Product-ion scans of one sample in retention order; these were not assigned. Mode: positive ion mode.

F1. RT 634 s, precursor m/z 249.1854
# Ion m/z,I
107.085,36
119.085,82
121.101,66
133.101,80
145.101,38
147.117,95
149.132,77
161.096,46
173.133,56
175.148,51
187.148,48
189.127,73
189.164,100
231.174,45

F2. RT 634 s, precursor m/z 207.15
# Ion m/z,I
71.932,24
89.054,7
118.919,11
129.040,8
133.003,22
146.899,27
148.982,14
150.860,34
160.896,30
164.904,31
174.900,10
178.923,29
188.969,100
191.994,11

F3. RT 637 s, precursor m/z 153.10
# Ion m/z,I
56.903,7
81.070,6
82.930,100
83.966,25
94.993,26
96.897,7
104.982,8
106.901,21
109.003,24
110.984,22
120.849,41
124.927,38
134.976,85
138.012,6

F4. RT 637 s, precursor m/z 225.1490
# Ion m/z,I
141.990,8
147.902,91
156.963,8
169.935,81
179.973,7
180.964,55
183.980,61
191.083,7
193.054,7
193.884,9
198.134,13
207.914,100
208.976,38
211.034,13

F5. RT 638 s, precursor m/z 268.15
# Ion m/z,I
186.171,4
190.939,7
204.959,5
215.091,4
225.968,15
232.027,5
233.035,47
236.137,7
240.067,12
250.073,56
250.956,100

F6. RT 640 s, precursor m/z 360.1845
# Ion m/z,I
229.122,6
259.004,3
275.963,36
316.012,100
327.129,7
344.021,29
344.946,14

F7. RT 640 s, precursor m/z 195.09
# Ion m/z,I
119.010,3
121.065,3
124.966,10
133.003,6
135.025,9
137.874,22
148.950,60
152.918,9
159.135,8
162.875,7
167.020,9
176.909,100

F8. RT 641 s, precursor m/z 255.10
# Ion m/z,I
111.925,5
146.963,5
167.113,5
172.906,4
185.004,4
194.908,8
198.014,4
198.969,11
208.994,15
212.983,14
223.095,7
227.136,9
236.943,100
237.834,6

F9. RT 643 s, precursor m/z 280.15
# Ion m/z,I
120.995,26
142.858,12
167.054,6
201.950,9
212.091,9
219.898,10
234.110,11
236.876,7
237.904,9
244.991,57
247.961,100
252.005,10
261.946,83
262.904,46

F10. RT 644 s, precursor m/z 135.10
# Ion m/z,I
79.000,4
90.911,27
92.970,32
102.865,9
104.901,15
106.954,100
115.000,5
116.964,23

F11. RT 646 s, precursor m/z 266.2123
# Ion m/z,I
116.059,4
207.874,4
210.042,5
221.936,9
223.176,4
224.142,5
226.053,15
233.016,34
236.984,7
240.005,4
250.098,36
250.912,100
253.243,4

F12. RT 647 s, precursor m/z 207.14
# Ion m/z,I
71.896,12
88.944,7
129.068,13
133.015,29
136.870,10
147.013,14
149.000,12
150.971,76
160.973,23
164.971,34
174.943,10
178.968,18
189.000,100
190.911,16

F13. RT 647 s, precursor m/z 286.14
# Ion m/z,I
160.063,5
200.965,6
210.140,6
222.027,100
224.063,44
226.025,36
228.215,7
239.982,11
242.139,18
244.013,7
254.039,18
257.930,9
268.067,67
268.986,36

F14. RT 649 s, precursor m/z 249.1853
# Ion m/z,I
133.068,7
146.980,5
167.049,6
173.141,10
175.018,55
186.967,9
188.981,37
190.970,16
193.004,14
203.109,13
206.963,11
213.157,8
221.104,5
231.077,100

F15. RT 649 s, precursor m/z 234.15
# Ion m/z,I
118.977,6
146.048,5
147.820,7
160.076,12
172.084,6
175.074,8
177.920,19
187.919,26
191.956,17
202.027,10
205.950,31
215.934,46
217.053,100
219.005,8

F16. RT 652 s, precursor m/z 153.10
# Ion m/z,I
66.984,10
70.987,9
80.906,9
83.001,45
83.876,18
92.958,14
94.979,56
97.049,11
106.894,33
109.015,41
110.992,41
124.909,64
134.982,100
135.981,12

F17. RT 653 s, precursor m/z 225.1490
# Ion m/z,I
90.876,15
141.915,9
147.893,21
169.988,100
179.976,10
180.791,19
183.977,83
190.067,10
194.001,11
198.110,10
208.013,78
208.945,27
209.882,14
210.947,31

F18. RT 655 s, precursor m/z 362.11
# Ion m/z,I
275.936,59
315.985,100
343.999,18

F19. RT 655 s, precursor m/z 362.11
# Ion m/z,I
53.955,6
73.897,6
73.970,7
87.970,5
92.009,6
163.877,7
185.020,6
252.988,7
276.079,63
313.757,6
316.110,100
320.997,7
344.108,10
356.242,6

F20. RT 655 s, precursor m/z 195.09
# Ion m/z,I
88.928,14
108.999,10
126.061,7
126.922,13
132.902,20
135.021,26
138.001,63
148.955,43
151.119,11
153.008,20
159.078,9
162.812,27
166.869,23
176.906,100

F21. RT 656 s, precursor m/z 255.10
# Ion m/z,I
141.906,8
176.917,7
194.961,13
197.092,8
199.043,14
208.994,19
211.000,7
212.986,23
219.095,10
223.099,10
224.986,6
236.984,100
238.003,9
239.952,8

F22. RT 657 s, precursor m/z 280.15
# Ion m/z,I
142.921,26
148.944,9
151.100,12
212.134,9
220.015,16
224.102,20
234.147,18
244.008,13
244.989,19
247.969,91
252.138,14
262.094,100
262.899,21
265.093,19

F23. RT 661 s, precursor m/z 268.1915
# Ion m/z,I
226.194,3
232.973,84
236.002,4
250.007,28
250.959,100

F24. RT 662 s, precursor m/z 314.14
# Ion m/z,I
137.918,23
165.929,57
268.007,23
284.986,8
286.031,6
295.988,100

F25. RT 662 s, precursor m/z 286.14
# Ion m/z,I
201.134,3
222.061,100
224.046,27
225.989,20
230.140,4
240.064,7
242.002,6
244.040,5
250.047,5
254.055,5
258.181,4
267.986,52
269.005,6

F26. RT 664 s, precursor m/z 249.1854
# Ion m/z,I
147.048,6
150.987,11
161.013,5
173.007,11
175.010,16
186.967,6
189.005,20
193.095,5
203.105,13
205.135,6
206.936,34
213.009,28
220.982,5
231.033,100

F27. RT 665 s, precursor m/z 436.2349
# Ion m/z,I
235.009,14
291.111,4
306.093,14
362.091,18
372.973,6
390.077,3
400.465,6
401.009,10
407.987,38
418.036,100
419.026,21
427.222,11

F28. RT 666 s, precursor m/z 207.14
# Ion m/z,I
71.877,19
132.923,21
136.994,17
145.026,18
149.079,19
150.930,51
161.070,38
162.026,10
164.993,40
174.938,16
178.971,20
188.943,100
190.896,48
191.909,13

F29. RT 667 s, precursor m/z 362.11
# Ion m/z,I
275.934,36
298.310,3
316.024,100
327.010,13
344.081,58
344.980,38

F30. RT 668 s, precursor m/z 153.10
# Ion m/z,I
66.989,7
78.909,10
82.999,53
83.945,12
85.006,7
95.029,24
104.872,10
107.065,24
108.962,18
111.018,26
121.008,31
124.887,37
134.886,100
135.890,9

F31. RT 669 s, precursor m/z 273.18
# Ion m/z,I
123.025,7
149.058,8
156.968,11
166.925,42
179.060,24
185.089,16
196.965,29
213.028,15
227.042,17
229.056,10
241.036,7
245.017,8
254.959,100
256.020,8

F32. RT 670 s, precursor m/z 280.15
# Ion m/z,I
201.972,7
208.197,17
220.060,13
223.931,8
234.003,16
235.109,10
238.035,6
245.227,8
247.904,55
250.901,7
252.066,14
261.994,100
263.043,9
264.943,23

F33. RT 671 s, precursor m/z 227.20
# Ion m/z,I
167.054,4
169.974,100
170.973,4
184.996,6
191.069,8
194.994,87
195.898,87
198.949,7
208.884,31

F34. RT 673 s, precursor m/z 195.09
# Ion m/z,I
80.988,6
88.957,9
108.992,9
110.891,39
120.961,9
132.956,7
134.934,42
137.887,24
139.016,6
148.930,51
152.961,7
162.841,25
167.017,26
176.946,100

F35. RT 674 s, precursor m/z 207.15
# Ion m/z,I
71.984,13
119.040,10
129.072,9
132.845,20
136.932,11
146.994,17
149.014,27
151.009,42
160.972,26
163.036,9
165.014,47
179.028,17
188.976,100
190.822,30

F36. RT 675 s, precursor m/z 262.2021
# Ion m/z,I
179.142,7
189.774,6
191.045,5
199.977,10
204.080,16
207.985,5
218.026,8
220.166,8
222.010,26
228.129,6
236.019,13
246.048,100
246.909,49
248.917,6

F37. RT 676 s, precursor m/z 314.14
# Ion m/z,I
137.937,18
148.816,4
165.990,100
267.976,19
284.960,6
286.028,5
295.971,75

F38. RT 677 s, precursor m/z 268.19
# Ion m/z,I
85.908,11
175.035,11
191.107,21
212.107,10
222.059,31
224.027,16
224.893,11
226.006,13
232.802,23
236.101,17
240.236,18
250.004,100
250.954,57
252.936,19

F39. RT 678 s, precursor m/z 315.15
# Ion m/z,I
137.978,7
138.980,8
165.977,31
167.053,38
176.935,4
225.054,4
255.274,7
256.185,4
269.048,21
273.151,6
283.072,5
286.140,4
287.051,9
296.962,100

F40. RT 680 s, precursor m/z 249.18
# Ion m/z,I
118.948,6
146.938,6
150.912,13
161.048,9
172.990,8
175.023,20
188.905,19
190.846,8
193.107,7
203.007,16
206.949,43
213.144,11
220.977,6
231.032,100

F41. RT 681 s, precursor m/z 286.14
# Ion m/z,I
198.170,3
200.928,100
212.121,4
221.978,35
224.026,18
226.066,8
240.176,7
242.117,7
243.058,4
254.105,8
258.090,5
267.982,36
269.105,7

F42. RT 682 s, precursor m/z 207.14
# Ion m/z,I
71.903,22
129.033,12
132.974,21
137.000,9
145.146,16
147.052,15
148.902,29
150.940,47
160.989,21
165.014,64
178.918,32
188.912,100
190.938,27
191.957,15

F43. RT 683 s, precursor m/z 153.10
# Ion m/z,I
54.913,11
79.032,14
82.979,100
83.929,47
93.014,12
95.006,25
97.006,26
107.057,28
109.046,65
110.931,21
120.968,47
125.009,50
135.002,90
136.075,11

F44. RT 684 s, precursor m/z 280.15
# Ion m/z,I
167.845,6
202.033,7
211.976,10
220.025,19
224.093,10
234.023,13
234.928,6
237.980,6
244.083,11
244.864,7
247.974,100
262.097,62
262.789,18
265.011,9

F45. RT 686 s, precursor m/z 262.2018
# Ion m/z,I
150.047,9
191.058,10
200.074,14
204.013,12
208.028,10
218.056,22
219.152,19
222.064,16
228.012,20
234.875,10
235.889,11
246.105,100
247.140,39
249.133,13

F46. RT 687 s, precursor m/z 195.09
# Ion m/z,I
106.914,10
110.955,15
121.067,12
132.927,11
135.007,34
137.933,34
139.021,9
148.923,75
151.049,9
152.881,24
162.911,100
166.936,97
176.947,93
179.986,8

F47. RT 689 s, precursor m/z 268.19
# Ion m/z,I
116.059,15
121.079,11
157.101,15
193.944,15
207.843,9
222.103,21
225.137,7
225.951,53
233.048,33
235.935,8
240.192,29
250.139,100
251.042,66
253.026,13

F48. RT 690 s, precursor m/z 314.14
# Ion m/z,I
138.116,6
166.010,44
223.989,3
253.883,5
255.206,4
267.992,21
272.114,4
278.068,6
279.090,6
282.067,5
284.876,6
285.958,6
296.002,100
297.041,26

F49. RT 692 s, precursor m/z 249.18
# Ion m/z,I
150.998,4
160.976,5
164.962,3
175.007,14
188.936,21
190.972,9
192.969,8
203.070,13
205.004,4
207.083,8
213.054,7
216.947,4
221.104,9
230.992,100

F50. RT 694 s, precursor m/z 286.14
# Ion m/z,I
200.953,66
212.139,11
222.058,100
223.983,34
226.055,22
240.155,14
242.011,8
243.971,11
251.079,11
253.310,12
254.080,51
258.158,20
268.036,76
268.944,28

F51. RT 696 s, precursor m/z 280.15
# Ion m/z,I
174.080,16
178.017,12
196.253,13
211.952,12
219.950,46
224.096,12
234.119,50
235.755,12
247.044,11
247.993,100
249.886,12
252.153,25
262.082,99
263.072,65

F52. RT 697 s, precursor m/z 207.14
# Ion m/z,I
71.915,20
132.907,41
144.917,20
147.028,30
148.999,18
150.877,67
161.016,21
163.003,12
164.949,68
174.974,18
179.065,37
189.000,100
190.885,20
192.000,12

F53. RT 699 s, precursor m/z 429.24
# Ion m/z,I
61.902,25
61.904,28
98.993,22
161.091,28
189.081,27
225.088,53
263.799,30
281.850,26
305.248,25
325.177,57
411.213,100
412.666,34

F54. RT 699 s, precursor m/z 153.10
# Ion m/z,I
80.985,22
82.954,52
92.896,12
94.939,23
96.955,3
106.962,17
108.980,28
111.051,11
120.899,56
124.859,35
134.888,100
135.917,20
138.899,7

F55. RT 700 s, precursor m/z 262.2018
# Ion m/z,I
164.112,7
179.893,9
191.085,12
194.176,13
202.130,11
204.117,22
208.103,11
218.058,46
218.923,7
222.001,50
228.086,13
236.106,10
246.042,100
246.916,22

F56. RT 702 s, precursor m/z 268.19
# Ion m/z,I
116.065,8
157.126,9
161.918,7
168.978,7
190.952,19
208.159,7
211.913,16
221.898,16
224.940,9
226.031,26
233.057,45
240.163,20
250.075,100
250.948,39

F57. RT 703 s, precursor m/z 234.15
# Ion m/z,I
90.962,35
104.890,14
119.938,10
142.063,11
147.924,11
160.114,12
174.055,14
174.922,10
187.987,25
191.073,12
192.066,35
206.021,13
216.022,38
217.019,100

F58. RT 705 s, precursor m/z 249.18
# Ion m/z,I
133.060,4
147.112,4
161.002,9
173.123,7
174.981,16
188.946,17
190.983,6
192.967,7
202.928,11
205.058,5
206.991,8
213.039,9
221.014,6
231.014,100

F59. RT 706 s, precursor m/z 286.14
# Ion m/z,I
133.947,13
198.073,15
201.002,23
222.038,49
223.911,31
225.950,16
240.041,16
242.030,22
244.027,13
251.066,17
253.996,45
258.090,30
268.021,100
268.934,14

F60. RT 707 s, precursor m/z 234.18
# Ion m/z,I
105.890,10
119.910,8
141.998,14
146.032,12
147.988,14
160.028,14
175.969,10
178.013,22
188.029,20
191.033,9
192.026,47
206.054,18
216.040,64
216.972,100

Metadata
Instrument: LTQ Orbitrap XL
Preparation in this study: LC-HRMS/MS on LTQ Orbitrap XL, positive electrospray ionization mode.
Study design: Non-target screening of polar organic contaminants in Swiss wastewater effluent using high resolution MS/MS.
Sample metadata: method: positive mode, LTQ Orbitrap XL; material: wastewater effluent
Project: Characterising Swiss Wastewater with HR-MS/MS 2014
